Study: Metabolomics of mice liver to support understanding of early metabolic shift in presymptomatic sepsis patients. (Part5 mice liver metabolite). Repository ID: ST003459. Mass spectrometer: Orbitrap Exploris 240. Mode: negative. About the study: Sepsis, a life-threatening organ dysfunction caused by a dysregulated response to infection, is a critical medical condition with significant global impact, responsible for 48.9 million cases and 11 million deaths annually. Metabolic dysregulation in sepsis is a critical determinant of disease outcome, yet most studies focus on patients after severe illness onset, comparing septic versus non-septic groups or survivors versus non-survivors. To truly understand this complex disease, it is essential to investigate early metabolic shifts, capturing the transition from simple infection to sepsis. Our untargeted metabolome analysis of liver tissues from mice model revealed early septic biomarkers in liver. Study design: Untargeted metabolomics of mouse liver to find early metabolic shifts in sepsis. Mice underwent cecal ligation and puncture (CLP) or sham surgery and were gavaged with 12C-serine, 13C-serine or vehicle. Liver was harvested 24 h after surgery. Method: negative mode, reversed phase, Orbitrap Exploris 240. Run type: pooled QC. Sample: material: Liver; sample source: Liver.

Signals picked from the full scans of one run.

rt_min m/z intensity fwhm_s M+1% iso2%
7.39 361.209 6.7e5 3 19 -
7.39 334.190 5.1e5 3 18 29
7.39 253.192 4.8e5 3 16 -
7.39 579.175 4.4e5 3 26 -
7.39 501.158 4.2e5 3 21 33
7.39 511.187 3.6e5 3 23 -
7.39 528.177 3.2e5 3 25 -
7.40 223.028 1.4e6 3 - -
7.40 241.039 3.4e5 3 - -
7.40 89.024 3.1e5 6 4 -
7.41 287.198 4.0e5 3 13 -
7.42 531.286 4.8e5 3 28 -
7.42 599.274 3.8e5 3 26 -
7.42 485.281 3.3e5 3 28 -
7.43 309.101 4.2e5 3 17 -
7.50 201.113 4.3e5 3 13 -
7.56 228.160 3.4e5 3 12 -
7.62 309.101 3.9e5 3 - -
7.64 102.949 3.2e5 9 - -
7.68 215.129 5.1e5 3 - -
7.68 299.198 3.8e5 3 - -
7.72 242.176 2.6e6 3 15 -
7.73 112.986 3.5e6 72 - -
7.73 413.975 1.1e6 3 29 13
7.73 297.047 1.0e6 3 - -
7.76 68.996 1.7e6 56 - -
7.78 100.934 1.7e6 55 - -
7.79 125.873 6.3e5 9 - -
7.83 383.982 7.7e6 3 23 11
7.83 373.953 2.8e6 3 22 42
7.83 396.960 6.2e5 3 26 -
7.83 381.987 4.5e5 3 23 -
7.93 326.903 3.9e5 81 - -
7.96 145.931 2.8e6 65 - -
7.96 235.926 2.6e6 68 - -
7.96 177.957 9.1e5 66 - -
7.96 293.176 7.3e5 3 16 -
7.96 352.853 7.2e5 3 - -
7.96 529.802 6.1e5 3 - -
8.01 207.139 8.8e5 3 11 -
8.02 239.129 3.2e5 3 - -
8.11 390.044 3.3e5 3 - -
8.12 472.834 5.2e5 79 - -
8.24 194.082 3.2e5 3 - -
8.28 458.001 2.6e6 3 30 15
8.28 447.972 9.0e5 3 32 46
8.41 343.260 3.1e5 3 - -
8.46 135.902 2.3e6 43 - -
8.46 221.947 1.9e6 66 - -
8.46 248.904 3.1e5 57 - -
8.48 239.067 3.7e5 3 - -
8.51 265.148 4.0e6 3 15 4
8.51 215.869 1.4e6 57 - -
8.51 137.899 7.6e5 58 - -
8.57 297.153 2.1e6 7 19 5
8.57 68.996 1.3e6 3 - -
8.60 135.902 2.2e6 15 - -
8.60 225.897 2.1e6 62 - -
8.60 211.918 1.3e6 58 - -
8.60 127.870 8.4e5 57 - -
8.60 167.928 6.8e5 57 - -
8.60 227.894 6.5e5 62 5 -
8.60 144.923 5.6e5 69 - -
8.60 201.889 4.0e5 57 - -
8.61 217.866 9.1e5 57 - -
8.62 148.879 3.8e5 57 - -
8.63 234.924 4.8e5 61 - -
8.66 238.875 3.2e5 55 - -
8.68 125.873 1.3e6 58 - -
8.68 224.896 5.2e5 57 - -
8.68 213.915 4.0e5 58 - -
8.70 394.890 4.6e5 79 - -
8.70 326.830 3.3e5 66 - -
8.71 192.993 3.7e5 58 - -
8.72 206.973 1.0e6 57 7 -
8.79 546.199 9.3e5 6 39 -
8.80 68.996 2.3e6 14 - -
8.80 556.228 1.9e6 5 55 16
8.80 102.949 4.2e5 131 - -
8.81 411.305 2.8e7 3 28 4
8.81 457.311 2.3e7 3 30 5
8.81 823.618 4.0e6 3 49 16
8.81 525.299 2.9e6 3 34 5
8.81 479.293 2.3e6 4 30 5
8.81 474.301 1.7e6 3 25 5
8.81 447.282 1.6e6 3 22 32
8.81 511.230 1.1e6 3 25 -
8.81 845.601 1.1e6 3 62 19
8.81 202.079 1.0e6 5 15 -
8.81 723.482 8.9e5 3 42 -
8.81 876.530 6.6e5 3 63 30
8.81 625.223 5.2e5 5 32 34
8.81 470.288 4.9e5 3 34 -
8.81 536.171 4.7e5 5 - -
8.81 552.234 4.4e5 3 48 38
8.81 540.234 4.0e5 4 38 17
8.81 912.507 3.8e5 3 74 56
8.81 579.218 3.4e5 5 32 -
8.81 559.237 3.0e5 5 26 29
8.81 537.176 3.0e5 3 - -
8.81 693.211 3.0e5 5 27 26
8.82 112.986 5.5e6 10 2 -
8.82 547.281 7.0e5 5 25 -
8.82 657.161 5.1e5 4 36 31
8.82 132.868 4.2e5 8 - -
8.82 923.544 3.8e5 3 43 -
8.83 299.919 6.6e5 8 14 -
8.85 309.174 3.8e6 4 16 -
8.85 125.873 5.4e5 2 - -
8.94 532.020 1.7e6 3 36 21
8.94 125.873 1.3e6 12 - -
8.94 521.991 6.8e5 3 36 51
8.96 311.169 4.4e6 7 18 4
8.96 379.156 3.0e5 7 19 -
9.06 353.200 2.1e6 4 17 4
9.08 436.132 7.8e5 5 24 32
9.08 446.161 7.7e5 4 26 -
9.08 472.109 5.0e5 5 24 55
9.08 393.250 4.0e5 5 23 -
9.18 421.227 4.4e6 4 24 3
9.19 397.227 1.3e6 4 21 4
9.27 398.072 4.9e5 4 18 68
9.27 408.101 4.0e5 4 19 28
9.28 441.253 7.9e5 4 22 -
9.35 485.279 4.8e5 4 27 -
9.42 293.179 1.8e6 4 18 5
9.42 529.306 3.6e5 4 24 -
9.44 325.184 4.7e6 7 20 4
9.44 393.172 3.2e5 7 21 -
9.52 125.873 1.4e6 30 - -
9.58 100.934 2.2e7 3 - -
9.58 144.923 4.4e6 3 - -
9.58 200.859 3.2e6 4 - -
9.58 101.934 2.4e6 3 - -
9.58 129.936 2.3e6 3 2 -
9.58 115.921 1.5e6 3 - -
9.58 173.926 9.0e5 3 - -
9.58 132.923 8.5e5 3 - -
9.58 85.947 7.3e5 3 - -
9.58 352.854 6.7e5 3 - -
9.58 529.803 6.4e5 3 - -
9.58 116.929 6.0e5 3 - -
9.58 102.932 5.5e5 3 - -
9.58 145.924 5.0e5 3 - -
9.58 99.926 4.9e5 3 - -
9.58 183.856 4.3e5 3 - -
9.58 134.895 3.8e5 3 - -
9.58 212.911 3.2e5 5 - -
9.67 394.890 3.9e5 369 - -
9.94 337.206 5.9e5 4 19 -
9.99 606.039 3.4e5 5 48 27
10.00 102.949 3.9e5 72 - -
10.02 339.200 2.1e6 6 20 4
10.03 564.331 6.8e5 5 28 7
10.25 381.232 3.8e5 4 20 -
10.48 112.986 2.6e6 19 - -
10.70 529.803 5.6e5 3 - -
10.82 112.986 2.7e6 14 - -
10.87 125.873 1.5e6 155 - -
10.95 135.902 3.0e6 138 - -
11.10 112.986 2.6e6 9 - -
11.15 529.803 3.8e5 5 - -
11.28 100.934 3.9e6 3 - -
11.28 101.934 4.9e5 3 - -
11.32 112.986 2.7e6 28 - -
11.47 135.902 2.7e6 28 1 -
11.73 135.902 2.7e6 17 - -
11.73 112.986 2.7e6 17 - -
12.30 135.902 2.9e6 37 - -
12.30 125.873 1.5e6 10 - -
12.37 100.934 1.4e7 3 - -
12.37 144.923 3.1e6 3 - -
12.37 200.859 1.8e6 3 - -
12.37 101.934 1.6e6 3 - -
12.37 115.921 8.4e5 3 - -
12.37 85.947 7.4e5 4 - -
12.37 352.853 6.8e5 3 - -
12.37 98.939 5.8e5 3 - -
12.37 529.803 5.3e5 3 - -
12.37 116.929 4.3e5 4 - -
12.37 99.926 3.7e5 4 - -
12.37 183.856 3.5e5 3 - -
12.37 145.924 3.3e5 3 - -
12.37 132.923 3.0e5 3 - -
12.44 125.873 1.4e6 11 - -
12.49 102.949 4.1e5 107 - -
12.53 112.986 2.6e6 5 - -
12.68 125.873 1.5e6 17 - -
12.87 135.902 3.1e6 55 - -
13.00 112.986 2.6e6 55 - -
13.24 102.949 3.9e5 79 - -
13.71 112.986 2.5e6 16 - -
14.28 100.934 3.7e6 32 - -
14.28 125.873 1.6e6 88 - -
14.41 412.192 6.6e5 13 27 -
14.42 474.193 3.2e5 13 25 -
14.43 112.986 3.0e6 45 - -
14.44 132.868 3.0e5 156 - -
14.50 125.873 1.4e6 18 - -
14.68 100.934 2.4e6 9 - -
